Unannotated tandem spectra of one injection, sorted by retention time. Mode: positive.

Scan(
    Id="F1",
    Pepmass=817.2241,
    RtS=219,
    m_z=np.array([190.0947, 239.1748, 287.1483, 289.1483, 329.1332, 340.0135, 372.0367, 411.9424, 432.0594, 455.9138, 501.0359, 582.5588, 619.9047, 659.4274, 696.6737, 697.2596, 700.2819, 767.3074]),
    I=np.array([58, 51, 52, 57, 72, 77, 54, 58, 67, 53, 100, 75, 59, 65, 52, 65, 53, 55])
)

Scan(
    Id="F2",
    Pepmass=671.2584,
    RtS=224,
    m_z=np.array([127.0923, 245.1208, 289.9543, 309.9110, 356.0779, 411.1107, 416.1418, 442.0028, 462.9608, 496.4226, 532.9108, 541.1060, 552.2993, 570.3174, 571.3064, 650.8036, 667.8457, 671.2533]),
    I=np.array([13, 11, 19, 12, 12, 11, 12, 11, 12, 12, 11, 13, 11, 13, 15, 12, 13, 100])
)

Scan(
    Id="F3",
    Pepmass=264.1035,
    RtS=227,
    m_z=np.array([101.9341, 114.0211, 120.0839, 138.0546, 141.0356, 148.0310, 151.0456, 153.0627, 154.9504, 160.0538, 163.0403, 168.0383, 196.8738, 199.0583, 215.0354, 242.0952, 246.1281, 264.1005]),
    I=np.array([8, 7, 12, 8, 7, 7, 8, 9, 7, 14, 7, 9, 7, 8, 8, 7, 9, 100])
)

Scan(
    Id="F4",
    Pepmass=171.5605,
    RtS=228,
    m_z=np.array([103.0523, 115.9631, 120.0436, 125.0699, 129.0503, 131.0261, 132.0044, 138.0546, 140.0376, 150.0135, 151.0454, 152.0483, 157.0359, 160.0503, 161.0460, 167.0646, 169.0330, 169.0543]),
    I=np.array([18, 18, 23, 23, 18, 18, 22, 18, 19, 18, 43, 22, 20, 100, 20, 17, 18, 51])
)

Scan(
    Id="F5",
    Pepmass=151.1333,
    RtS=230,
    m_z=np.array([91.0551, 94.0803, 110.9772, 120.0784, 125.1054, 132.0037, 132.0829, 133.0843, 134.0956, 134.9944, 135.1033, 136.1062, 136.1298, 148.1157, 149.0181, 149.1129]),
    I=np.array([8, 9, 11, 10, 7, 9, 10, 9, 57, 11, 100, 33, 10, 8, 9, 7])
)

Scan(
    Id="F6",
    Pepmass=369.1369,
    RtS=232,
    m_z=np.array([210.9188, 225.0174, 235.0775, 244.1030, 265.0820, 269.9320, 298.0793, 318.1628, 318.6678, 319.9979, 327.2184, 330.0004, 331.0026, 337.1974, 337.9946, 349.0042, 366.1221, 369.1339]),
    I=np.array([13, 14, 11, 11, 12, 11, 11, 19, 12, 10, 16, 11, 14, 11, 11, 23, 11, 100])
)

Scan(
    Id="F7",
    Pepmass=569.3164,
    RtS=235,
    m_z=np.array([165.9655, 201.1920, 242.1064, 263.1188, 268.0355, 286.9966, 287.9515, 306.1736, 323.1383, 409.0835, 422.0288, 452.2073, 476.9474, 485.1535, 510.9741, 519.2534, 550.7827, 569.3115]),
    I=np.array([7, 5, 6, 5, 5, 7, 6, 6, 5, 5, 5, 6, 6, 6, 6, 6, 7, 100])
)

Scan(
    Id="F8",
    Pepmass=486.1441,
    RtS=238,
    m_z=np.array([116.0703, 141.9257, 169.0926, 228.9843, 255.1229, 261.0182, 340.6891, 342.9778, 354.9783, 384.9956, 417.2102, 431.2449, 435.1717, 436.1786, 439.4876, 465.8471, 483.8350, 486.1442]),
    I=np.array([17, 16, 18, 19, 18, 16, 19, 20, 16, 17, 20, 21, 87, 22, 17, 20, 16, 100])
)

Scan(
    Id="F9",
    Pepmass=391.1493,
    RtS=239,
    m_z=np.array([149.0238, 228.9993, 245.9409, 250.9788, 255.9564, 285.1688, 292.9918, 297.9864, 307.9976, 339.0014, 340.1741, 349.1530, 355.1471, 360.0093, 367.9865, 373.9624, 389.1357, 391.1469]),
    I=np.array([16, 10, 12, 16, 12, 16, 12, 20, 12, 21, 20, 10, 11, 18, 10, 12, 17, 100])
)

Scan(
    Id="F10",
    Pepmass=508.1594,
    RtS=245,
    m_z=np.array([142.9350, 148.0625, 219.9886, 247.0876, 298.1685, 322.2625, 327.2512, 378.0994, 417.2020, 448.1873, 457.1841, 457.6906, 468.5615, 491.2878, 505.1401, 506.1450, 506.2346, 508.1560]),
    I=np.array([11, 15, 11, 12, 11, 12, 11, 14, 13, 13, 59, 19, 13, 13, 11, 12, 12, 100])
)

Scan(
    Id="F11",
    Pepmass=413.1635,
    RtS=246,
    m_z=np.array([115.9653, 120.0807, 185.1010, 246.1188, 257.0273, 278.9919, 309.9496, 321.1167, 330.9337, 337.2788, 362.1874, 362.6893, 363.4309, 375.2373, 377.0128, 405.6612, 410.6529, 413.1580]),
    I=np.array([6, 6, 6, 6, 7, 6, 6, 6, 6, 6, 24, 20, 7, 6, 6, 6, 6, 100])
)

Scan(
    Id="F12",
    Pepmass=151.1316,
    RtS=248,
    m_z=np.array([93.0716, 101.9843, 110.0024, 110.9752, 114.9687, 119.0154, 120.0810, 121.0826, 128.9839, 132.0065, 133.0063, 134.0550, 134.0956, 134.1333, 135.1034, 136.1038, 151.1312]),
    I=np.array([9, 9, 11, 5, 10, 9, 22, 18, 9, 10, 7, 9, 61, 4, 100, 18, 46])
)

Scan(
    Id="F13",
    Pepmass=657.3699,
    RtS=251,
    m_z=np.array([197.1252, 221.8165, 229.1498, 238.1079, 288.9857, 303.0890, 347.0068, 353.1657, 354.8995, 425.0103, 485.5128, 488.8337, 521.0825, 535.7950, 537.0811, 582.4434, 640.9911, 657.3657]),
    I=np.array([6, 8, 9, 9, 9, 7, 9, 8, 9, 10, 9, 7, 8, 7, 8, 7, 7, 100])
)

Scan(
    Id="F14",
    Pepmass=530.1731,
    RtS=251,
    m_z=np.array([126.0533, 142.9398, 284.1043, 355.9763, 449.2918, 467.9756, 470.2084, 470.6789, 479.1994, 479.6988, 480.2060, 484.6844, 492.6031, 496.9635, 527.9055, 528.1688, 528.6602, 530.1707]),
    I=np.array([9, 10, 11, 11, 11, 11, 9, 10, 41, 25, 10, 10, 11, 11, 12, 10, 10, 100])
)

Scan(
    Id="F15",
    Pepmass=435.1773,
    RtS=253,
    m_z=np.array([148.0358, 155.0691, 189.0397, 212.9554, 258.9772, 263.9878, 283.9266, 307.2435, 332.9605, 360.0734, 384.1980, 384.2461, 384.7030, 392.2535, 432.1616, 432.6689, 433.1473, 433.3716]),
    I=np.array([33, 27, 34, 37, 29, 30, 32, 29, 33, 29, 100, 30, 44, 30, 54, 72, 33, 38])
)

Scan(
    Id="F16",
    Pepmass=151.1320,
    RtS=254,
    m_z=np.array([97.0099, 103.0523, 104.0101, 106.0620, 108.0698, 109.1212, 110.0337, 111.0192, 115.0519, 120.0835, 121.0898, 132.0029, 134.0964, 135.0037, 135.1031, 136.1060, 137.0323, 151.1329]),
    I=np.array([7, 8, 6, 6, 7, 7, 8, 7, 8, 6, 8, 11, 53, 8, 100, 24, 8, 38])
)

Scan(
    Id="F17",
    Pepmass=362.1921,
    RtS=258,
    m_z=np.array([136.0579, 153.1645, 163.0784, 166.0911, 188.1078, 189.1601, 198.9836, 203.9367, 234.9340, 287.9514, 293.8951, 305.1749, 320.0227, 320.9597, 323.2189, 352.0185, 359.6893, 362.1904]),
    I=np.array([12, 15, 12, 10, 11, 10, 11, 12, 11, 10, 11, 10, 10, 11, 11, 15, 13, 100])
)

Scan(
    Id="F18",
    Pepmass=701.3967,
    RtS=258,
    m_z=np.array([247.0063, 269.1673, 338.2836, 356.1754, 369.1441, 379.9863, 406.9448, 412.9406, 450.1782, 488.0685, 602.0043, 622.0228, 643.9357, 644.0068, 644.7505, 645.0263, 673.6492, 701.3866]),
    I=np.array([12, 14, 15, 11, 13, 16, 13, 16, 14, 14, 11, 11, 13, 91, 12, 20, 17, 100])
)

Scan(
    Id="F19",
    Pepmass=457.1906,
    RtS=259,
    m_z=np.array([158.9295, 236.8812, 305.0290, 321.8875, 370.1637, 405.2365, 406.2137, 406.7162, 407.2180, 414.6937, 417.7022, 434.0018, 435.2299, 436.4763, 445.4867, 454.6808, 455.1610, 457.1859]),
    I=np.array([14, 15, 14, 13, 16, 15, 74, 76, 23, 13, 16, 14, 15, 14, 16, 26, 13, 100])
)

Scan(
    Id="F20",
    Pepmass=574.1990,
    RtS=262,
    m_z=np.array([142.9374, 227.0668, 232.9402, 244.1300, 328.1589, 344.3833, 386.9348, 457.9130, 472.5070, 477.8604, 504.5923, 523.2252, 523.7269, 524.2166, 532.2083, 552.2781, 572.1844, 574.1915]),
    I=np.array([18, 16, 15, 15, 16, 16, 15, 14, 15, 14, 17, 67, 27, 15, 16, 18, 26, 100])
)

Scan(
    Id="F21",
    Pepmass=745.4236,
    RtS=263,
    m_z=np.array([127.0695, 309.9741, 333.9927, 352.9414, 356.3069, 384.9331, 414.9125, 476.9909, 535.5096, 643.4525, 649.9356, 664.0861, 694.2909, 698.1558, 706.9915, 729.3536, 741.8437, 745.4133]),
    I=np.array([12, 12, 11, 13, 14, 12, 12, 12, 13, 13, 10, 10, 12, 10, 10, 13, 12, 100])
)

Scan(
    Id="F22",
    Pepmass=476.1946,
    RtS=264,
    m_z=np.array([177.1228, 179.0323, 207.0520, 217.1317, 262.0417, 282.0317, 304.1259, 305.2410, 419.2288, 425.2225, 425.7534, 428.2270, 428.7294, 433.1646, 439.2188, 473.2212, 473.2841, 476.1878]),
    I=np.array([12, 15, 11, 12, 15, 11, 13, 11, 13, 13, 19, 100, 42, 14, 13, 12, 23, 40])
)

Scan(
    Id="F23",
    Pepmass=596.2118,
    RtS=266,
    m_z=np.array([195.0630, 213.0775, 223.0127, 226.1173, 295.1213, 295.1453, 341.1044, 415.8739, 453.4780, 533.9910, 543.8038, 545.2368, 545.7311, 546.2261, 552.6760, 593.9406, 594.1913, 596.2090]),
    I=np.array([10, 11, 12, 10, 10, 12, 12, 12, 11, 13, 15, 30, 10, 26, 11, 10, 18, 100])
)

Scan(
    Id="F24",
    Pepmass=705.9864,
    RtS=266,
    m_z=np.array([242.1139, 260.1188, 285.1890, 329.9569, 395.1324, 400.1605, 404.0755, 501.4949, 501.9674, 507.1888, 553.7292, 605.7997, 622.0302, 644.0089, 645.0080, 657.8594, 703.4191, 705.9782]),
    I=np.array([13, 13, 16, 14, 16, 15, 14, 14, 13, 14, 15, 14, 19, 100, 33, 15, 22, 18])
)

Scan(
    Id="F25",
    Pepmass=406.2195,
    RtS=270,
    m_z=np.array([174.9840, 195.0937, 204.1329, 233.0437, 245.9753, 295.1454, 303.0477, 313.9815, 323.2387, 333.1460, 336.9527, 343.2360, 361.0486, 375.1682, 395.7221, 396.7204, 403.7123, 406.2166]),
    I=np.array([8, 9, 8, 10, 9, 8, 11, 8, 8, 9, 8, 11, 9, 8, 8, 10, 8, 100])
)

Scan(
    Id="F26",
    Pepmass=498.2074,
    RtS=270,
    m_z=np.array([206.9290, 207.0521, 233.0680, 240.1948, 246.1002, 260.0033, 305.1438, 322.9919, 342.1970, 346.1268, 439.2631, 450.2385, 450.7417, 451.0360, 463.9893, 482.3873, 490.7192, 498.2094]),
    I=np.array([22, 23, 24, 23, 23, 23, 28, 26, 24, 32, 26, 95, 100, 26, 27, 25, 25, 53])
)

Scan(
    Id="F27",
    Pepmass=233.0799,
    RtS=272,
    m_z=np.array([97.1021, 97.9926, 100.9680, 118.0640, 131.0034, 148.9648, 159.9498, 169.0124, 171.0105, 178.0458, 191.9321, 193.9944, 201.8673, 207.0636, 210.9448, 215.1263, 216.1329, 233.0789]),
    I=np.array([15, 12, 13, 11, 11, 12, 14, 10, 10, 10, 9, 12, 10, 11, 10, 10, 11, 100])
)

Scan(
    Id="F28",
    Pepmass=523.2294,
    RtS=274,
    m_z=np.array([166.0501, 189.0494, 221.0406, 380.4598, 421.2197, 472.2534, 472.6845, 472.7545, 473.2555, 474.2608, 480.7604, 492.9831, 514.5432, 516.7531, 520.2137, 520.7249, 521.2182, 523.2226]),
    I=np.array([7, 7, 7, 6, 7, 18, 6, 12, 10, 7, 9, 7, 7, 7, 14, 12, 15, 100])
)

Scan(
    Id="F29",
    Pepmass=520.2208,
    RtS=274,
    m_z=np.array([131.0010, 159.1252, 233.0628, 277.0937, 281.0166, 309.1442, 339.9841, 412.9973, 469.7753, 472.2543, 472.7528, 473.2299, 473.2655, 476.9431, 478.1390, 483.2428, 518.7139, 520.2131]),
    I=np.array([21, 19, 19, 22, 25, 21, 20, 22, 31, 52, 73, 22, 23, 23, 20, 26, 24, 100])
)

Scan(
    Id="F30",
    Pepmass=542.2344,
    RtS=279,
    m_z=np.array([193.0642, 215.1452, 277.0905, 385.7068, 392.1828, 396.1894, 404.0436, 414.7061, 484.2686, 494.2663, 494.7746, 495.2661, 499.6516, 502.2574, 505.2635, 539.2236, 540.7220, 542.2289]),
    I=np.array([16, 16, 16, 19, 16, 17, 15, 19, 17, 100, 27, 28, 17, 41, 16, 19, 18, 41])
)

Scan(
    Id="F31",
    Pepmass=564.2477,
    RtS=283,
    m_z=np.array([221.1325, 313.0935, 319.1584, 390.1755, 414.7020, 448.5037, 470.2477, 502.4225, 502.7502, 504.7314, 509.4370, 513.8030, 516.2777, 516.7786, 518.2769, 525.2700, 535.4915, 554.2307]),
    I=np.array([11, 11, 12, 14, 11, 12, 13, 13, 17, 14, 13, 12, 100, 23, 11, 11, 13, 11])
)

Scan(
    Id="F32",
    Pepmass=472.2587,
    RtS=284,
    m_z=np.array([133.0822, 188.1014, 221.1325, 232.1301, 254.1446, 277.0376, 314.9839, 331.2127, 333.0934, 338.8770, 342.2044, 365.1404, 394.1520, 429.2719, 449.9758, 461.2567, 470.7521, 472.2540]),
    I=np.array([12, 10, 10, 10, 10, 9, 8, 10, 11, 9, 9, 9, 9, 11, 8, 9, 10, 100])
)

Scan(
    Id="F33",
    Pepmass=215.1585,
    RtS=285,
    m_z=np.array([97.0708, 100.9913, 103.0308, 110.9752, 114.9496, 119.0047, 142.0609, 144.0007, 149.0134, 158.9722, 159.0936, 168.9607, 169.0047, 174.1295, 175.9911, 192.9978, 197.1170, 215.1591]),
    I=np.array([7, 10, 20, 10, 7, 7, 8, 10, 10, 7, 15, 7, 11, 7, 8, 17, 7, 100])
)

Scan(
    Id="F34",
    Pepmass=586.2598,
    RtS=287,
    m_z=np.array([144.0771, 189.0418, 233.0709, 277.0963, 392.4035, 436.2144, 484.5006, 502.5829, 535.8091, 536.3242, 538.2952, 538.7950, 539.2974, 543.0800, 546.2736, 551.7593, 558.0151, 586.2524]),
    I=np.array([15, 25, 17, 15, 22, 15, 17, 20, 15, 22, 100, 56, 26, 17, 16, 15, 17, 55])
)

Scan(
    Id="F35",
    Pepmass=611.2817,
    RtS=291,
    m_z=np.array([199.1086, 199.9379, 263.0834, 309.1618, 370.1660, 382.9484, 493.5270, 560.3070, 560.7056, 560.8077, 563.2579, 567.0428, 591.0003, 603.2407, 608.2709, 608.7784, 609.2644, 611.2759]),
    I=np.array([9, 9, 9, 9, 10, 9, 11, 60, 10, 53, 9, 10, 9, 12, 40, 17, 17, 100])
)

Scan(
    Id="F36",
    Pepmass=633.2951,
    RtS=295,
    m_z=np.array([251.0830, 359.9000, 380.1185, 413.2645, 441.2795, 479.5068, 480.9198, 513.2816, 543.7947, 582.3118, 582.8223, 583.0732, 583.3242, 584.5399, 630.2908, 630.7819, 631.2737, 633.2913]),
    I=np.array([16, 12, 13, 14, 12, 13, 18, 15, 14, 40, 25, 18, 12, 14, 27, 27, 15, 100])
)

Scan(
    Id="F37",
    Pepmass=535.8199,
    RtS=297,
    m_z=np.array([177.1124, 241.1303, 268.9814, 298.1772, 300.0928, 303.1170, 328.8807, 354.2253, 393.9743, 414.9290, 484.7462, 488.1040, 492.5859, 517.4731, 524.8359, 527.3237, 528.3222, 534.2581]),
    I=np.array([81, 68, 77, 84, 73, 77, 79, 62, 63, 92, 66, 63, 66, 75, 68, 100, 80, 71])
)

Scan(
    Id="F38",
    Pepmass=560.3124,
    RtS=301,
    m_z=np.array([105.0356, 133.0821, 183.0651, 210.1189, 222.1458, 244.9650, 289.8831, 374.0856, 388.8931, 392.8950, 395.8900, 396.8960, 407.1537, 542.0139, 549.3211, 549.8304, 557.8221, 560.3061]),
    I=np.array([15, 15, 12, 13, 13, 13, 15, 13, 14, 18, 28, 17, 20, 16, 13, 14, 35, 100])
)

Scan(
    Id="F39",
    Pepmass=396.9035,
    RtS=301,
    m_z=np.array([98.9603, 168.0049, 189.9520, 191.9467, 222.1458, 247.9232, 248.9259, 249.9221, 255.9565, 257.9215, 279.9801, 303.1862, 345.2187, 346.9906, 357.0023, 366.9909, 394.9651, 396.9021]),
    I=np.array([12, 12, 11, 16, 11, 100, 20, 37, 12, 27, 11, 12, 12, 12, 11, 13, 17, 74])
)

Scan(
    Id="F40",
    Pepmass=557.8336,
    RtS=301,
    m_z=np.array([167.9924, 239.9244, 241.9232, 255.8988, 357.9337, 387.8860, 388.8947, 389.8947, 390.8984, 391.9005, 392.8914, 393.8935, 405.9178, 406.9057, 407.9138, 408.9079, 409.9058, 410.9124]),
    I=np.array([35, 38, 31, 25, 17, 23, 100, 33, 99, 20, 64, 17, 19, 43, 15, 77, 24, 31])
)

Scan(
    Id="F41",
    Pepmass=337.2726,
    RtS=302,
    m_z=np.array([140.0777, 151.1125, 166.9952, 191.1031, 205.9397, 219.0216, 223.9498, 224.9536, 225.0771, 241.9642, 253.9365, 259.9680, 261.9660, 267.9789, 273.1525, 295.9665, 313.9790, 337.2714]),
    I=np.array([13, 14, 17, 14, 20, 14, 20, 22, 16, 21, 26, 14, 16, 17, 14, 17, 18, 100])
)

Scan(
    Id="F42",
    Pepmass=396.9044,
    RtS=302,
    m_z=np.array([165.1410, 167.9914, 191.9437, 199.9442, 211.9540, 229.9119, 247.9258, 248.9212, 249.9223, 250.9367, 257.9175, 259.9232, 337.2718, 358.9372, 376.9465, 378.9370, 394.9543, 396.9004]),
    I=np.array([11, 24, 14, 15, 14, 15, 100, 14, 68, 13, 27, 11, 11, 23, 21, 19, 19, 60])
)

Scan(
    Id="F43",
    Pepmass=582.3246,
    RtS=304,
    m_z=np.array([144.0748, 222.1340, 249.1348, 310.9807, 415.2655, 423.6620, 423.9856, 431.1749, 437.9788, 476.0050, 494.9650, 557.1299, 572.3346, 579.7142, 579.7621, 579.8542, 580.3431, 582.3199]),
    I=np.array([12, 14, 10, 11, 13, 12, 11, 12, 10, 12, 12, 10, 16, 11, 14, 10, 13, 100])
)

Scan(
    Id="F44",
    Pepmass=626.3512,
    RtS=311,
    m_z=np.array([125.9909, 177.1203, 337.9691, 446.9456, 456.9999, 457.9943, 478.9816, 539.0157, 540.0233, 541.0060, 592.5593, 600.2383, 622.0247, 623.0310, 623.8594, 624.0300, 624.3609, 626.3464]),
    I=np.array([4, 4, 4, 4, 6, 5, 4, 4, 4, 10, 4, 4, 15, 100, 5, 39, 8, 20])
)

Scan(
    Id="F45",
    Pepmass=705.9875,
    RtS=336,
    m_z=np.array([283.9803, 315.0167, 345.1077, 348.9374, 366.1411, 434.9268, 440.3140, 563.5430, 564.5479, 582.0353, 597.9535, 602.0119, 605.0650, 615.9816, 644.0103, 646.0219, 687.5480, 705.9826]),
    I=np.array([12, 12, 14, 16, 12, 11, 13, 17, 13, 11, 11, 12, 11, 11, 100, 11, 12, 23])
)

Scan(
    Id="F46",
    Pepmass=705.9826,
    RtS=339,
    m_z=np.array([184.0724, 185.0766, 266.9743, 284.9872, 325.8916, 400.9728, 418.1292, 423.1783, 437.9492, 547.5178, 563.5383, 566.5607, 576.9186, 582.0207, 590.4291, 644.0011, 645.0170, 658.9774]),
    I=np.array([12, 12, 12, 12, 13, 11, 12, 15, 13, 13, 36, 12, 12, 13, 15, 100, 17, 13])
)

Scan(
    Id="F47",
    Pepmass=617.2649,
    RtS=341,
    m_z=np.array([201.8531, 235.7951, 269.9581, 297.1229, 351.9645, 390.1792, 415.9744, 433.9873, 475.9883, 477.9870, 494.0045, 540.0051, 558.0151, 573.2631, 581.2348, 582.2469, 599.2440, 600.2469]),
    I=np.array([24, 23, 23, 98, 24, 23, 24, 25, 44, 23, 39, 29, 35, 24, 33, 33, 100, 55])
)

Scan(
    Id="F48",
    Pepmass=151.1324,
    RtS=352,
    m_z=np.array([95.0713, 100.9879, 106.0641, 107.0687, 111.0129, 120.0818, 122.0987, 122.9645, 132.0030, 133.0890, 134.0965, 135.1034, 136.0115, 136.1060, 136.1717, 147.9899, 149.0158, 151.1305]),
    I=np.array([5, 4, 5, 5, 4, 12, 5, 5, 3, 3, 52, 100, 2, 9, 3, 2, 4, 34])
)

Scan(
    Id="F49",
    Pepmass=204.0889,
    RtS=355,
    m_z=np.array([114.9581, 123.0859, 128.1399, 153.0562, 154.9530, 155.0557, 163.9742, 164.9722, 169.9918, 170.1242, 173.0648, 184.2009, 185.2137, 185.9441, 189.1328, 197.0135, 202.2145, 204.0876]),
    I=np.array([5, 6, 4, 6, 4, 4, 5, 5, 6, 5, 5, 4, 4, 4, 7, 3, 100, 25])
)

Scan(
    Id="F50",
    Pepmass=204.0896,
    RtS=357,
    m_z=np.array([98.0733, 101.9482, 128.1400, 130.0757, 135.0061, 139.0080, 145.9416, 158.1878, 159.0751, 181.0057, 183.0867, 184.2027, 185.2121, 191.9458, 200.8450, 202.0483, 202.2156, 204.0858]),
    I=np.array([5, 6, 5, 7, 6, 6, 6, 6, 7, 7, 7, 10, 8, 7, 6, 5, 100, 25])
)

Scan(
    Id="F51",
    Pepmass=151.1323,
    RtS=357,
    m_z=np.array([93.0755, 95.0714, 105.0598, 107.0708, 110.9731, 118.0643, 120.0787, 121.0826, 122.0965, 132.0040, 133.0844, 133.9283, 134.0952, 135.1042, 136.1083, 137.1162, 138.0874, 151.1288]),
    I=np.array([6, 4, 6, 4, 4, 4, 31, 4, 9, 4, 4, 4, 40, 100, 17, 6, 3, 29])
)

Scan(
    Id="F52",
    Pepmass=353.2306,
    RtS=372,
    m_z=np.array([117.0716, 147.0255, 164.9467, 167.9920, 176.0518, 205.9568, 233.1530, 238.9749, 244.2087, 245.9378, 246.9313, 252.0394, 258.8877, 275.0899, 292.9271, 311.1947, 348.0941, 353.2283]),
    I=np.array([13, 16, 18, 13, 14, 17, 14, 20, 14, 14, 14, 16, 15, 14, 14, 15, 14, 100])
)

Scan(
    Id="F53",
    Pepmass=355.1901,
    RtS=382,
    m_z=np.array([116.0503, 159.0751, 172.1152, 173.1198, 206.9261, 220.1717, 220.9431, 222.9206, 236.0587, 237.0558, 239.1010, 260.1638, 281.0868, 285.3538, 310.9455, 314.3589, 314.9485, 331.1257]),
    I=np.array([12, 8, 67, 22, 11, 8, 8, 12, 100, 12, 11, 8, 8, 8, 8, 8, 8, 9])
)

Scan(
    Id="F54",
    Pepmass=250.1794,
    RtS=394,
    m_z=np.array([107.0481, 135.0801, 150.9681, 166.9386, 180.9575, 182.9547, 184.9846, 187.9550, 195.1131, 203.9595, 210.1218, 213.0224, 219.0186, 226.9980, 233.1500, 235.1691, 248.0083, 250.1777]),
    I=np.array([9, 9, 12, 10, 11, 9, 9, 9, 9, 9, 10, 11, 10, 10, 9, 12, 11, 100])
)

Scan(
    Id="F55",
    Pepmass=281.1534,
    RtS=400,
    m_z=np.array([129.9554, 153.0291, 157.1232, 163.1115, 174.0971, 176.9984, 190.2017, 191.0838, 209.9891, 226.9710, 230.0818, 237.1846, 238.1357, 246.1532, 247.1847, 255.9979, 264.0494, 281.1498]),
    I=np.array([9, 10, 9, 9, 9, 8, 9, 8, 10, 10, 9, 9, 9, 8, 8, 9, 9, 100])
)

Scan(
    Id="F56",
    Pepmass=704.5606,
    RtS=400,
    m_z=np.array([174.0585, 200.9155, 315.1498, 363.1769, 380.3823, 421.0932, 421.3179, 435.2341, 442.7856, 492.5857, 522.8743, 563.5379, 582.0355, 602.0172, 622.0055, 644.0064, 644.9782, 645.0235]),
    I=np.array([16, 17, 13, 13, 19, 14, 13, 13, 13, 21, 15, 23, 19, 14, 14, 100, 13, 18])
)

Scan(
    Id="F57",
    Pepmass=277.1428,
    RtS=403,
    m_z=np.array([151.0366, 160.0757, 180.0965, 181.0699, 192.9398, 199.1114, 201.0454, 203.1134, 204.9982, 207.0550, 212.9412, 221.1355, 234.0679, 259.1581, 260.8769, 268.7170, 275.1989, 277.1397]),
    I=np.array([10, 8, 8, 10, 12, 9, 13, 8, 8, 9, 9, 9, 9, 9, 8, 8, 10, 100])
)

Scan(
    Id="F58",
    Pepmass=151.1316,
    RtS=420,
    m_z=np.array([93.0544, 106.0650, 107.0708, 108.0761, 118.0665, 120.0803, 121.0876, 122.0966, 128.0193, 129.0179, 132.0016, 132.0854, 134.0966, 135.1040, 136.1070, 149.0280, 149.0596, 151.1308]),
    I=np.array([2, 2, 2, 1, 2, 6, 2, 2, 3, 2, 3, 2, 16, 100, 11, 2, 3, 9])
)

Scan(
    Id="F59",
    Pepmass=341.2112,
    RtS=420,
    m_z=np.array([105.0361, 173.0780, 208.9523, 240.2329, 241.2323, 246.9784, 247.8987, 248.0272, 260.2409, 261.1471, 271.9894, 274.9580, 281.1537, 289.9206, 298.0279, 300.0032, 317.2024, 341.2064]),
    I=np.array([13, 14, 15, 49, 13, 14, 13, 16, 15, 15, 13, 17, 14, 15, 14, 16, 14, 100])
)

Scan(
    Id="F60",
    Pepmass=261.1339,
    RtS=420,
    m_z=np.array([98.9722, 114.9752, 137.9706, 147.1173, 158.9346, 167.9972, 182.0193, 185.1337, 191.0811, 196.1013, 201.1301, 204.1103, 217.8627, 219.1365, 228.9543, 238.9411, 259.1345, 261.1323]),
    I=np.array([10, 11, 12, 10, 11, 14, 12, 11, 13, 13, 11, 9, 9, 10, 10, 11, 11, 100])
)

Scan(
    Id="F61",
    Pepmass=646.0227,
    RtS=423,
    m_z=np.array([175.0657, 218.0978, 230.2480, 256.1350, 284.1416, 296.2570, 313.2521, 329.1588, 341.2002, 361.0904, 371.1854, 435.9904, 441.2922, 506.9786, 543.3401, 602.0280, 623.1005, 644.0101]),
    I=np.array([6, 6, 7, 6, 5, 18, 8, 8, 6, 6, 9, 6, 7, 7, 6, 7, 6, 100])
)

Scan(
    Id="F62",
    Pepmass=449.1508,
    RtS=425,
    m_z=np.array([105.0684, 132.9859, 163.0176, 213.0952, 256.1606, 265.1698, 273.9064, 328.9387, 337.0226, 337.1649, 355.0500, 360.8977, 379.0602, 393.0862, 394.0879, 394.2155, 416.1316, 449.1469]),
    I=np.array([9, 8, 18, 10, 11, 9, 11, 8, 53, 10, 10, 9, 12, 100, 36, 8, 8, 35])
)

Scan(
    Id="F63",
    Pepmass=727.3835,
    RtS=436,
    m_z=np.array([124.9988, 169.9842, 234.8885, 269.9322, 289.1011, 316.1613, 341.2195, 377.1948, 383.0966, 402.2496, 409.1627, 410.1633, 414.2767, 467.9030, 589.5428, 630.9393, 682.3609, 705.1572]),
    I=np.array([9, 9, 10, 10, 13, 10, 13, 13, 14, 10, 100, 45, 14, 12, 14, 10, 10, 12])
)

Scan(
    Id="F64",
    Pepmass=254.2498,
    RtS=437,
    m_z=np.array([111.1179, 121.0630, 158.9246, 165.0158, 166.9336, 175.1131, 179.0032, 184.0818, 193.1196, 194.9325, 211.9810, 212.9470, 215.9751, 224.7728, 231.0702, 233.0802, 235.8992, 254.2465]),
    I=np.array([9, 7, 10, 9, 7, 9, 10, 11, 11, 9, 9, 8, 10, 8, 13, 8, 13, 100])
)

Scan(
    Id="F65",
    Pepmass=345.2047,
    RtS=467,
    m_z=np.array([130.9579, 165.0900, 172.9577, 173.0100, 175.0341, 182.9495, 202.9519, 213.1358, 216.8857, 230.0488, 248.9088, 255.0437, 258.0049, 261.1986, 284.1114, 331.2056, 343.2204, 345.2036]),
    I=np.array([10, 10, 11, 9, 9, 13, 9, 9, 11, 11, 10, 11, 9, 13, 13, 11, 14, 100])
)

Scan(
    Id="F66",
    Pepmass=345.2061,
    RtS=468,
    m_z=np.array([121.0039, 137.0977, 179.0911, 186.9878, 188.9578, 217.0704, 221.9858, 232.9612, 240.9759, 260.9671, 263.1288, 273.1987, 277.9428, 286.2253, 291.9540, 310.0971, 343.1861, 345.2018]),
    I=np.array([10, 9, 10, 10, 10, 11, 9, 9, 9, 10, 9, 9, 9, 9, 12, 10, 15, 100])
)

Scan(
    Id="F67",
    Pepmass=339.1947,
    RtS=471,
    m_z=np.array([135.0038, 160.1135, 163.1115, 175.1499, 198.0318, 204.0903, 219.0834, 235.9297, 298.0038, 307.9838, 308.1969, 315.9559, 336.2663, 337.1035, 337.1756, 337.2312, 337.2686, 339.1926]),
    I=np.array([11, 12, 11, 12, 11, 12, 10, 10, 13, 11, 11, 15, 11, 28, 17, 15, 20, 100])
)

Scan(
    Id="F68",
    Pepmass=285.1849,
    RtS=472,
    m_z=np.array([88.0775, 99.0455, 143.0899, 155.0076, 157.1034, 160.0934, 171.1186, 197.0668, 199.1564, 209.1307, 225.1232, 227.1433, 240.9619, 243.2322, 250.0183, 257.2286, 274.1665, 285.1813]),
    I=np.array([9, 11, 8, 8, 9, 11, 9, 11, 8, 9, 10, 10, 8, 10, 11, 11, 14, 100])
)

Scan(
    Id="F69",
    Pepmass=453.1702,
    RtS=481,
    m_z=np.array([186.1343, 195.1355, 202.9179, 214.0200, 219.9003, 223.1348, 247.9991, 268.2640, 280.0293, 286.9936, 307.0800, 315.8960, 319.2084, 327.9756, 412.7309, 433.3226, 442.5265, 453.1668]),
    I=np.array([12, 13, 16, 13, 13, 14, 11, 11, 22, 17, 11, 16, 12, 12, 12, 11, 13, 100])
)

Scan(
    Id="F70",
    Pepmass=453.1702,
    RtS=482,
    m_z=np.array([169.0203, 177.0542, 266.9389, 280.0287, 288.0970, 298.0382, 303.2280, 305.0571, 341.2039, 370.9094, 379.1415, 382.9097, 391.1039, 395.9995, 413.3173, 450.3772, 451.2646, 453.1661]),
    I=np.array([8, 10, 11, 8, 10, 9, 8, 11, 10, 9, 8, 9, 9, 10, 10, 8, 10, 100])
)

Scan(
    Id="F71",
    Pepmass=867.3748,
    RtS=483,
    m_z=np.array([135.0016, 407.0376, 410.8771, 437.1922, 438.1936, 441.2922, 453.1655, 453.3385, 454.1707, 455.1679, 456.1708, 522.1923, 527.3987, 706.9288, 762.7339, 794.9177, 798.9740, 825.9123]),
    I=np.array([8, 9, 7, 8, 14, 6, 100, 8, 18, 9, 11, 7, 9, 6, 6, 7, 7, 7])
)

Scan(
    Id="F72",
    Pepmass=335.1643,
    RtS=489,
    m_z=np.array([135.1154, 136.0047, 139.1114, 188.0698, 203.1873, 227.1752, 234.1937, 251.8880, 258.2791, 292.2330, 314.9947, 315.0372, 317.3125, 320.2332, 321.2062, 324.0266, 333.1244, 335.1607]),
    I=np.array([7, 8, 8, 9, 8, 10, 8, 10, 14, 9, 8, 7, 8, 7, 7, 10, 8, 100])
)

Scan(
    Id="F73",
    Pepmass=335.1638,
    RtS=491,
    m_z=np.array([131.0901, 149.0946, 158.0678, 173.1436, 186.1353, 211.2082, 213.1686, 215.1510, 217.1203, 227.1452, 241.1614, 257.1867, 291.2506, 299.1989, 317.2073, 320.2333, 333.1390, 335.1613]),
    I=np.array([9, 7, 8, 8, 7, 7, 8, 8, 7, 7, 7, 22, 7, 7, 18, 7, 8, 100])
)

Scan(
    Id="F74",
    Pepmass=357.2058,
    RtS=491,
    m_z=np.array([190.9603, 201.0456, 210.9422, 255.0629, 264.2729, 292.9343, 297.1869, 302.2240, 314.2287, 319.8986, 327.1977, 336.7339, 344.1255, 351.1795, 355.1877, 355.2263, 355.2751, 357.2031]),
    I=np.array([9, 8, 8, 6, 6, 8, 7, 7, 8, 7, 7, 7, 6, 8, 12, 7, 7, 100])
)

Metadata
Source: Veillonella oral taxon 158
Acquired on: maXis
Material: biofilm extract
Dataset: LCMS data from oral isolates during in vitro metabolism of sugar and lactate
